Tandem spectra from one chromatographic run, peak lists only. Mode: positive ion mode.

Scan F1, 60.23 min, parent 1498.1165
>15%: 392.3664; 605.6273; 746.6895; 752.6327; 997.0173 | <15%: 361.3344; 606.4232; 611.6176; 734.7386; 763.6216

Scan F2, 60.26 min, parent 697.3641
>15%: 305.3419; 323.3262; 340.0508; 680.3239 | <15%: 679.0013

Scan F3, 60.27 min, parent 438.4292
>15%: 380.4670; 383.2023 | <15%: 381.1967

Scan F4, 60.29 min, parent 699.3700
>15%: 323.3454; 324.3441; 325.3424; 681.5312; 682.4108 | <15%: 305.3303; 306.3079; 340.0221; 341.0300; 342.0345; 679.9896; 680.8851

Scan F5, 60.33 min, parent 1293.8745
>15%: 548.6886; 587.6012; 604.6506; 667.3993; 711.6730; 829.7910; 901.0037; 928.6311; 1011.3461; 1131.8597; 1146.2908; 1157.2280; 1204.8448; 1235.2621; 1276.0072 | <15%: 278.3139; 526.5416; 645.8167; 649.6686; 666.7126; 670.2864; 687.4669; 713.1174; 843.6311; 892.8585; 915.9655; 961.8639; 1007.4641; 1009.8535; 1036.1185; 1056.0693; 1090.9856; 1162.5491; 1175.8840; 1221.4755; 1233.9706

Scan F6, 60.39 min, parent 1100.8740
>15%: 366.4399; 438.4901; 663.5672 | <15%: 551.4800; 607.4882

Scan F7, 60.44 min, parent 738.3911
>15%: 361.2832; 378.2989; 558.5992; 663.5911; 695.5844; 720.8047 | <15%: 184.0460; 186.0651; 236.2459; 264.1965; 307.3190; 311.3503; 379.3065; 400.2221; 481.5002; 482.5244; 551.6347; 560.8475; 576.7596; 597.7091; 607.8763; 613.7858; 614.7127; 615.8759; 664.6425; 665.6614; 678.7039; 680.6841; 702.5630; 703.7688; 710.7706; 720.0225; 721.7646

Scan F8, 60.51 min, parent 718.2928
>15%: 184.0627; 339.3236; 340.3289; 378.3450; 379.3218; 392.3559; 393.3534; 577.6210; 699.6903 | <15%: 341.3274; 380.3152; 394.4554; 576.6543; 700.7333

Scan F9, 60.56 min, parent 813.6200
>15%: 184.0851; 185.0675; 754.6851; 795.9098 | <15%: 628.6736; 630.7800; 753.7178

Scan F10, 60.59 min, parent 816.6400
>15%: 184.0594; 185.0581 | <15%: 186.0474; 636.7889; 685.6486; 757.6793; 773.6101; 798.8644

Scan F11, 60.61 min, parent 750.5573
>15%: 184.0517; 361.4153; 364.3277; 387.4230; 390.3896; 392.2939; 607.6927; 608.6972; 609.6727; 663.6355; 707.7231; 731.8525; 732.7401 | <15%: 185.1555; 186.1430; 223.2518; 340.1074; 359.3942; 393.2539; 429.4417; 439.4280; 545.7291; 561.4023; 578.8459; 605.7728; 625.6993; 626.8246; 651.4607; 652.4711; 665.6675; 687.8665; 691.8713; 692.9001; 697.7079; 718.7649; 733.6859

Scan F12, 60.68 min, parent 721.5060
>15%: 184.0429; 580.6899 | <15%: 184.9940; 371.1640; 537.7339; 579.6971; 703.7892; 704.7457

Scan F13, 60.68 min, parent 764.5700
>15%: 184.0231; 185.0002; 584.6400 | <15%: 185.9983; 262.2664; 378.2964; 579.6311; 586.7061; 602.7282; 623.6442; 746.8212

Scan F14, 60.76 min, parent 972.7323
>15%: 184.0728; 252.2693; 264.2682 | <15%: 99.9815; 113.8641; 116.0278; 137.0759; 142.1198; 155.8357; 180.8046; 185.8057; 190.0647; 241.8027; 305.0300; 350.9280; 542.4809; 564.8389; 630.6178; 648.6613; 707.5251; 737.8204; 847.5314

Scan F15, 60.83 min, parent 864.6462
>15%: 184.0252 | <15%: 184.8801; 679.7355; 805.6843; 846.0728; 846.8894; 847.8230

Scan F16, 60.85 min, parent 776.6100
>15%: 183.9989; 385.2961; 392.2893; 591.6407; 733.6299; 758.6753 | <15%: 184.9584; 390.2816; 393.0396; 635.6865; 652.6976; 732.6420

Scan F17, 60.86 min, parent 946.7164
>15%: 184.0729; 264.2680 | <15%: 106.9860; 212.0582; 252.2672; 256.0405; 282.2759; 284.3314; 290.1180; 301.3152; 309.2771; 398.3174; 457.1720; 495.2550; 604.6036; 605.5367; 707.1624

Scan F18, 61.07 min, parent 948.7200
>15%: 605.7108; 606.7094; 930.8502 | <15%: 604.7229; 623.7115; 624.7565; 930.2386; 931.8254

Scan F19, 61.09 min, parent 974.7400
>15%: 632.7224; 956.8400 | <15%: 630.7546; 631.7159; 650.7300; 957.5984

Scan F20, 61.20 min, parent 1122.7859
>15%: 283.2668; 309.2837; 339.3493; 441.2169; 456.1180; 461.2884; 488.3930; 506.3502; 522.3755; 540.5384; 541.3719; 610.6591; 618.8772; 627.5787; 642.5202; 732.5905; 764.5961; 844.6569; 872.9991; 882.5660; 934.5720; 1004.6688; 1009.8284; 1047.1855; 1061.2968; 1063.1562; 1064.2268; 1068.6757; 1078.7388; 1079.6831; 1087.1759; 1090.9613; 1093.4154; 1104.1576; 1105.0767; 1105.9271

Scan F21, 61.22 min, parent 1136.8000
>15%: 309.3744; 310.3185; 311.3705; 484.5072; 498.3827; 517.2510; 528.4669; 532.3420; 596.5042; 650.8133; 659.4215; 845.0422; 846.9021; 861.6888; 953.1348; 960.0986; 964.9828; 975.0103; 1034.7050; 1062.1998; 1077.0410; 1118.3923; 1119.2678; 1120.2777 | <15%: 429.5102; 476.0367; 512.5216; 707.8574; 742.5668; 779.3418; 824.5839; 852.6609; 870.5311; 918.8230; 937.4823; 1024.9880

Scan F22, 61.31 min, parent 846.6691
>15%: 661.7006; 787.4495; 828.9213 | <15%: 184.0680; 661.0499; 662.4030; 705.7550; 788.6425; 803.5826; 829.9434

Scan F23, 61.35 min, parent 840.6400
>15%: 184.0373; 655.6970 | <15%: 185.0069; 654.9911; 763.7001; 781.6641; 782.7428; 793.7537; 822.9227

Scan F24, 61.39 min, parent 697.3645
>15%: 305.3499; 323.3262; 340.0634; 680.2921 | <15%: 566.7217; 641.5725; 678.8262

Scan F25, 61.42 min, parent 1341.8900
>15%: 573.3734; 649.6979; 715.6368; 758.5765; 762.0500; 797.0736; 797.8584; 813.7556; 879.9919; 960.0591; 966.0005; 1030.0120; 1057.8904; 1099.8365; 1121.1115; 1149.0868; 1152.0781; 1178.1685; 1185.0004; 1282.2363; 1297.6610; 1298.4170; 1310.0656; 1324.0894; 1332.8387 | <15%: 271.6976; 699.4255; 971.7679; 1006.0833; 1106.6659; 1132.5721; 1183.1696; 1244.4169; 1265.4153; 1303.6694; 1306.2445

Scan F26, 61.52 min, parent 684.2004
>15%: 149.0446; 221.0838; 225.0425; 239.0944; 285.0092; 299.0613; 341.0173; 355.0694; 359.0280; 429.0882 | <15%: 167.0552; 223.0631; 281.0508; 295.1024; 400.9842; 415.0359; 418.9946; 475.0026

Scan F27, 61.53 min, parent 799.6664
>15%: 184.0314; 658.6935; 781.8285 | <15%: 657.7142; 740.5901

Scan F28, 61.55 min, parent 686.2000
>15%: 149.0446; 167.0551; 221.0838; 223.0785; 225.0425; 239.0943; 285.0092; 287.0061; 299.0613; 341.0170; 342.0177; 343.0151; 355.0691; 356.0697; 357.0670; 359.0279; 360.0284; 361.0253; 402.9819; 429.0876; 431.0861 | <15%: 151.0412; 222.0843; 226.0424; 227.0383; 240.0952; 241.0907; 281.0506; 283.0478; 286.0093; 300.0614; 301.0585; 400.9841; 420.9922; 430.0886; 476.9999

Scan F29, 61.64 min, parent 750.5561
>15%: 184.0793; 361.3060; 364.2659; 387.2978; 390.2951; 392.3387; 609.6743; 626.7865; 663.6022; 732.6709; 733.6512 | <15%: 185.1070; 359.3281; 365.3774; 565.6198; 607.7000; 608.7469; 626.1271; 687.8136; 689.6624; 690.7340; 691.7369; 692.6819; 694.6542; 704.7865; 705.5258; 706.5300; 707.6250; 731.9877

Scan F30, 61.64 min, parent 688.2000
>15%: 149.0445; 151.0413; 221.0837; 223.0799; 225.0425; 227.0387; 239.0943; 287.0057; 301.0584; 341.0168; 342.0170; 343.0148; 344.0152; 345.0137; 355.0695; 356.0691; 357.0668; 358.0677; 359.0316; 360.0284; 361.0252; 362.0256; 363.0233; 431.0856; 432.0869; 433.0839 | <15%: 167.0551; 222.0840; 226.0425; 241.0910; 283.0473; 285.0096; 286.0095; 299.0605; 402.9806; 478.9991

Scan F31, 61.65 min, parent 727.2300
>15%: 364.4111; 414.4742; 596.8376; 609.8738; 667.6722; 669.7920; 683.5853; 684.6968; 708.7609; 709.8472; 710.6687 | <15%: 164.0316; 295.3629; 352.3863; 365.3964; 366.4082; 415.3401; 419.3828; 475.3911; 489.3909; 563.7847; 586.6825; 594.7072; 595.9563; 602.9336; 603.7179; 628.6805; 629.7692; 666.8986; 668.7493; 671.6993; 689.8132; 691.6785; 692.6040; 695.8665; 720.7870

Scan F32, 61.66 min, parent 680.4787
>15%: 311.3528; 624.5713; 645.8913; 662.0193; 662.7402; 663.7469 | <15%: 239.2184; 284.2444; 294.3044; 429.4143; 434.8114; 476.6671; 537.7285; 565.7193; 568.5217; 574.3904; 583.7769; 594.7480; 603.7156; 604.7167; 606.6840; 608.7039; 617.9472; 620.7365; 621.6574; 622.7501; 623.5203; 627.9213; 636.1619; 645.0280; 646.7830; 648.7531; 650.6638

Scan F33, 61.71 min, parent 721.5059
>15%: 184.0392; 580.7365; 703.8855 | <15%: 185.0290; 365.4526; 579.7018; 661.7786; 663.8848; 685.8081; 686.8527; 688.9277; 702.8059; 704.8955

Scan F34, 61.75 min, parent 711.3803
>15%: 319.3389; 337.3412; 340.0231; 693.0708; 694.2683 | <15%: 342.3963; 370.4202; 580.8109; 590.6426; 612.6252; 655.5774; 665.6693; 692.3026

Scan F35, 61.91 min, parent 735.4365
>15%: 184.0556; 322.0560; 361.3967; 379.4539; 718.3307 | <15%: 185.0334; 593.6899; 594.6937; 716.2576; 716.9794

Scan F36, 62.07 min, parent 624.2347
>15%: 149.0447; 167.0552; 221.0839; 222.0844; 225.0425; 226.0426; 239.0943; 240.0951; 281.0506; 282.0511; 295.1028; 296.1037; 299.0612; 300.0617 | <15%: 147.0653; 150.0435; 168.0550; 207.0317; 209.0114; 227.0205; 313.1125; 314.1137; 355.0695; 356.0692; 359.0264; 360.0279; 369.1221; 370.1231

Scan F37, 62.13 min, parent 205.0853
>15%: 149.1290; 164.0257; 187.1947; 188.0001 | <15%: 67.9990; 99.0817; 107.0398; 109.1339; 121.1399; 149.9165; 161.1687; 163.1750; 171.1194; 177.9976; 192.0703; 194.0775; 199.8053

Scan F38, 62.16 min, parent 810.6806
>15%: 146.9813; 184.0727; 627.5883 | <15%: 605.5459; 626.5820; 751.5834

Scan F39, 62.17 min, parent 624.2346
>15%: 149.0445; 167.0550; 221.0837; 225.0423; 239.0942; 281.0505; 295.1023; 299.0611 | <15%: 147.0650; 207.0315; 209.0110; 227.0215; 313.1130; 355.0690; 359.0281; 369.1212

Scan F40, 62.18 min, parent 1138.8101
>15%: 1095.1321; 1121.1000; 1122.2065 | <15%: 417.4299; 498.4986; 502.4613; 514.1935; 523.4163; 529.5242; 531.5040; 561.6678; 573.1100; 584.5975; 622.3572; 638.6424; 670.8891; 752.7473; 786.0869; 796.0897; 800.5470; 819.6393; 873.8430; 881.8623; 884.8773; 886.0085; 914.3574; 922.9631; 976.9354; 1007.0881; 1007.9933; 1027.1759; 1052.9020; 1060.9520; 1068.6744; 1107.2407; 1120.2117

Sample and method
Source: Homo sapiens
Mass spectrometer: LTQ Orbitrap Velos
Sample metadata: material: primary lung fibroblasts; time: 12 h; method: lipidomics LC-MS/MS, HSST3 column, positive mode; treatment: icMERS-CoV infection
Title: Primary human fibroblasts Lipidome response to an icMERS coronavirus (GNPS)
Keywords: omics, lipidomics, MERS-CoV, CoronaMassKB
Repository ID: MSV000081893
